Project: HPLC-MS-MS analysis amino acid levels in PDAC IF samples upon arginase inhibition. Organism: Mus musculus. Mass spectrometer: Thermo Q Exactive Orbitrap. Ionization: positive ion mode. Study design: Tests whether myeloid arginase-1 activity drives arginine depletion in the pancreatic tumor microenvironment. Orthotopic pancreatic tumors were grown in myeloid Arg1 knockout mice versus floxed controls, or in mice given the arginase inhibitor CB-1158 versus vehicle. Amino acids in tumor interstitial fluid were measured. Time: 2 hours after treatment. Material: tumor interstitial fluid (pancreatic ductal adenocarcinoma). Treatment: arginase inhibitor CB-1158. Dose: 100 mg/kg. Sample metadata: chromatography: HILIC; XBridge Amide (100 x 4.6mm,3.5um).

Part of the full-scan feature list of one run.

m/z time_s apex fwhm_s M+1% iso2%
183.162 6 2.2e5 9 - -
74.099 6 1.1e5 9 - -
74.100 6 4.4e4 12 - -
74.099 7 2.4e5 7 - -
173.201 7 9.0e4 12 - -
143.154 7 7.0e4 24 - -
185.159 7 6.5e4 7 - -
73.800 7 5.2e4 7 - -
74.394 7 5.1e4 7 - -
141.138 9 6.7e5 10 - -
185.165 9 1.6e5 12 11 -
74.095 9 1.6e5 7 - -
169.170 9 7.9e4 14 - -
74.090 9 5.7e4 7 - -
170.123 9 3.6e4 10 - -
182.165 10 6.5e4 41 - -
167.154 12 3.5e5 15 11 -
238.227 12 2.0e5 15 16 -
210.196 12 1.7e5 27 12 -
159.149 12 1.4e5 21 - -
115.123 12 8.3e4 24 - -
89.107 12 3.8e4 26 - -
197.201 12 3.6e4 11 - -
83.058 13 8.4e4 26 - -
81.047 18 3.5e4 9 - -
157.133 22 7.0e4 41 - -
274.106 22 4.5e4 39 - -
123.055 31 5.4e5 102 - -
300.121 34 3.7e4 50 - -
84.057 44 9.1e4 53 - -
240.065 54 7.7e4 190 - -
121.974 54 6.3e4 11 - -
84.057 68 7.9e4 17 - -
181.020 86 3.2e4 142 - -
84.057 93 8.5e4 11 - -
236.915 100 5.5e4 168 - -
81.988 103 2.0e5 187 - -
84.057 106 8.4e4 17 - -
206.077 106 7.8e4 191 - -
262.758 106 4.9e4 173 - -
337.146 108 3.8e4 173 - -
84.057 119 8.4e4 21 - -
223.058 122 7.9e4 193 - -
181.037 137 3.1e4 66 - -
116.071 148 7.5e5 168 - -
146.019 148 1.7e5 185 - -
84.057 152 7.8e4 20 - -
81.046 163 9.1e4 6 - -
84.057 163 7.9e4 9 - -
83.063 171 8.5e4 36 - -
84.057 172 8.0e4 17 - -
473.264 177 3.2e4 19 - -
234.185 186 1.8e5 14 16 -
84.057 186 7.1e4 8 - -
491.291 186 3.7e4 11 - -
492.323 188 2.2e5 11 27 8
434.031 189 3.2e4 8 - -
483.646 194 5.4e4 9 85 -
405.273 194 3.5e4 7 - -
444.298 197 1.7e5 13 - -
445.367 197 1.5e5 11 - -
448.389 197 8.1e4 9 27 -
383.268 197 4.1e4 9 - -
389.254 197 3.8e4 6 64 -
409.183 197 3.3e4 7 - -
471.104 197 3.2e4 7 - -
369.351 198 5.0e5 8 26 -
480.156 198 1.6e5 7 - -
367.335 198 8.6e4 11 - -
83.063 198 8.6e4 16 - -
464.313 198 7.0e4 6 - -
361.273 198 5.8e4 14 - -
486.451 198 5.1e4 10 - -
165.091 198 4.0e4 7 - -
223.064 198 3.5e4 6 - -
416.267 200 5.2e5 11 20 -
272.222 200 4.1e5 11 14 -
366.373 200 2.4e5 11 29 -
336.310 200 2.2e5 17 - -
488.324 200 1.9e5 10 24 -
462.146 200 1.8e5 14 39 -
172.115 200 1.2e5 14 - -
488.394 200 1.2e5 10 32 -
337.273 200 1.0e5 10 - -
364.341 200 9.8e4 14 - -
340.357 200 9.1e4 10 - -
457.283 200 8.7e4 11 - -
371.101 200 7.3e4 10 - -
463.130 200 7.2e4 9 - -
431.335 200 7.2e4 8 - -
474.378 200 6.8e4 8 - -
490.344 200 6.2e4 9 - -
420.404 200 5.6e4 8 - -
142.123 200 5.3e4 10 - -
445.635 200 4.9e4 9 - -
297.082 200 4.8e4 4 - -
496.376 200 4.2e4 6 - -
488.433 200 3.6e4 10 - -
436.282 200 3.6e4 6 - -
126.091 200 3.6e4 7 - -
475.379 200 3.6e4 7 - -
191.143 201 6.8e5 10 15 -
209.177 201 6.5e5 11 13 -
163.148 201 5.6e5 10 14 -
245.174 201 3.6e5 10 - -
254.211 201 3.3e5 11 - -
81.070 201 1.5e5 10 - -
149.132 201 1.5e5 10 - -
170.154 201 1.1e5 10 - -
360.180 201 8.1e4 7 - -
227.212 201 7.4e4 6 - -
437.351 201 5.9e4 7 - -
285.217 201 5.2e4 6 - -
212.172 201 4.8e4 6 - -
374.362 201 3.4e4 19 - -
444.379 202 7.3e5 11 29 -
386.326 202 6.8e5 11 23 -
208.169 202 5.2e5 11 - -
181.158 202 4.3e5 11 10 -
227.164 202 3.9e5 10 - -
131.085 202 1.6e5 10 - -
199.193 202 1.5e5 11 - -
95.085 202 1.5e5 10 - -
423.335 202 1.5e5 14 - -
200.164 202 1.3e5 11 - -
192.151 202 8.2e4 10 - -
121.101 202 7.9e4 8 - -
408.308 204 6.8e5 8 - -
446.383 204 6.6e5 14 30 -
460.293 204 6.5e5 11 - -
355.368 204 2.9e5 11 24 -
481.222 204 1.6e5 8 - -
411.346 204 1.3e5 10 - -
237.185 204 1.1e5 14 - -
238.216 204 1.1e5 12 - -
403.238 204 1.1e5 10 - -
128.107 204 1.0e5 11 - -
372.241 204 8.9e4 15 - -
319.284 204 8.8e4 10 - -
330.209 204 8.7e4 11 - -
435.156 204 8.5e4 7 - -
389.095 204 8.4e4 8 - -
404.373 204 7.8e4 4 - -
485.289 204 7.4e4 6 - -
396.394 204 7.3e4 6 - -
445.970 204 4.6e4 10 - -
381.297 205 8.0e5 8 18 -
422.310 205 6.3e5 8 22 -
122.081 205 6.3e5 22 - -
409.280 205 4.4e5 11 20 -
418.176 205 2.8e5 10 - -
401.325 205 2.8e5 10 - -
439.281 205 2.4e5 10 - -
413.195 205 2.3e5 12 - -
494.206 205 2.3e5 8 - -
443.240 205 2.3e5 12 - -
340.084 205 2.2e5 12 - -
407.138 205 2.1e5 8 - -
369.126 205 2.0e5 11 - -
389.223 205 1.9e5 10 - -
410.373 205 1.9e5 12 - -
457.303 205 1.8e5 12 - -
392.292 205 1.8e5 10 - -
390.278 205 1.7e5 10 - -
394.352 205 1.7e5 10 - -
452.395 205 1.7e5 5 - -
399.192 205 1.3e5 12 - -
267.268 205 1.3e5 14 - -
429.357 205 1.2e5 7 - -
350.326 205 1.2e5 12 - -
496.420 205 1.2e5 11 - -
460.232 205 1.2e5 7 - -
448.362 205 1.0e5 18 - -
340.320 205 1.0e5 8 - -
441.787 205 8.5e4 13 - -
212.201 205 8.0e4 6 - -
473.319 205 7.3e4 11 - -
450.307 206 3.1e5 11 - -
368.315 206 3.1e5 12 38 -
392.254 206 3.0e5 10 - -
339.136 206 2.6e5 15 - -
380.336 206 2.5e5 12 - -
98.320 206 2.2e5 10 - -
478.373 206 2.1e5 10 - -
310.240 206 1.8e5 14 - -
353.152 206 1.4e5 11 - -
366.300 206 1.4e5 10 - -
107.085 206 1.4e5 19 - -
326.305 206 1.3e5 12 - -
324.256 206 1.2e5 11 - -
332.149 206 1.1e5 18 - -
83.058 206 1.1e5 29 - -
480.425 206 1.1e5 8 - -
328.320 206 9.9e4 10 - -
91.054 206 9.1e4 14 - -
108.577 206 8.2e4 8 - -
103.552 206 6.9e4 7 - -
331.284 208 7.3e5 11 16 -
299.258 208 7.2e5 10 25 -
474.414 208 6.3e5 10 32 -
